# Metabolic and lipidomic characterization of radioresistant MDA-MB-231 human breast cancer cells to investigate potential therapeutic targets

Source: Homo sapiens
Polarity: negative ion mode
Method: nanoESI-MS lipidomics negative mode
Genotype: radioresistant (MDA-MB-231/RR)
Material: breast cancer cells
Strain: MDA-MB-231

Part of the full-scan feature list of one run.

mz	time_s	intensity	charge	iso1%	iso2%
718.6	105	6.9e3	-	-	-
758.0	105	5.7e3	-	-	-
792.5	105	3.5e3	-	-	-
745.6	105	3.3e3	-	-	-
1011.9	105	3.1e3	-	-	-
766.8	105	2.9e3	-	-	-
606.8	105	6.5e3	-	-	-
613.2	105	5.8e3	-	-	-
888.6	105	4.1e3	-	-	-
783.5	105	3.7e3	-	-	-
604.8	105	3.5e3	-	-	-
556.5	105	3.2e3	-	-	-
592.1	105	6.5e3	-	-	-
509.2	105	4.3e3	-	-	-
1065.6	105	3.4e3	-	-	-
1070.8	105	3.3e3	1	53	-
816.4	105	3.2e3	-	-	-
569.2	105	3.0e3	-	-	-
817.8	105	3.0e3	-	-	-
864.6	105	3.0e3	-	-	-
1030.0	105	2.9e3	1	88	-
536.1	105	6.6e3	-	-	-
774.6	105	3.8e3	-	-	-
626.3	105	3.3e3	-	-	-
776.6	105	3.0e3	-	-	-
1085.4	105	2.8e3	-	-	-
576.8	105	2.8e3	-	-	-
612.4	105	5.6e3	-	-	-
805.6	105	4.0e3	-	-	-
1041.6	105	3.3e3	1	83	-
508.5	105	3.1e3	-	-	-
1014.5	105	3.0e3	-	-	-
1064.3	105	2.7e3	-	-	-
593.3	105	4.4e3	-	-	-
722.7	105	3.8e3	1	47	-
837.5	105	3.7e3	-	-	-
744.5	105	3.0e3	-	-	-
612.1	105	6.6e3	-	-	-
590.0	105	5.9e3	-	-	-
606.4	105	4.9e3	-	-	-
762.5	105	4.3e3	-	-	-
1039.7	105	3.7e3	-	-	-
642.0	105	3.6e3	-	-	-
832.0	105	3.3e3	-	-	-
717.6	105	3.2e3	-	-	-
618.0	105	3.1e3	-	-	-
1062.4	105	3.0e3	-	-	-
656.1	105	2.9e3	1	68	-
1069.1	105	2.9e3	-	-	-
1062.0	105	2.8e3	-	-	-
577.5	105	4.6e3	-	-	-
1039.4	105	4.1e3	-	-	-
550.9	105	3.7e3	-	-	-
807.2	106	6.7e3	-	-	-
835.6	106	6.0e3	-	-	-
587.3	106	5.7e3	-	-	-
595.1	106	5.5e3	-	-	-
775.6	106	4.6e3	-	-	-
591.9	106	4.4e3	-	-	-
630.3	106	4.1e3	-	-	-
1067.7	106	4.1e3	-	-	-
510.7	106	3.9e3	-	-	-
534.2	106	3.7e3	-	-	-
889.5	106	3.3e3	-	-	-
716.5	106	3.1e3	-	-	-
549.0	106	2.8e3	-	-	-
808.8	106	5.5e3	-	-	-
630.8	106	4.1e3	-	-	-
591.1	106	3.8e3	-	-	-
632.4	106	3.8e3	-	-	-
861.5	106	3.2e3	1	79	-
1037.5	106	3.2e3	-	-	-
1078.5	106	3.0e3	-	-	-
606.1	106	2.8e3	-	-	-
1087.2	106	2.8e3	-	-	-
763.4	106	2.7e3	-	-	-
818.4	106	6.8e3	-	-	-
766.5	106	4.2e3	-	-	-
593.2	106	3.8e3	-	-	-
618.1	106	3.6e3	-	-	-
773.5	106	3.4e3	-	-	-
831.5	106	3.1e3	-	-	-
746.4	106	3.0e3	-	-	-
745.5	106	2.9e3	-	-	-
1078.1	106	2.9e3	-	-	-
614.1	106	6.0e3	-	-	-
750.4	106	4.3e3	-	-	-
590.5	106	4.1e3	-	-	-
833.5	106	3.4e3	-	-	-
762.1	106	3.3e3	-	-	-
742.6	106	2.9e3	-	-	-
716.6	106	2.9e3	-	-	-
812.5	106	2.8e3	-	-	-
568.2	106	6.9e3	-	-	-
567.1	106	5.2e3	-	-	-
580.5	106	5.1e3	-	-	-
550.1	106	4.8e3	-	-	-
718.8	106	4.1e3	-	-	-
589.0	106	3.7e3	-	-	-
783.5	106	3.4e3	-	-	-
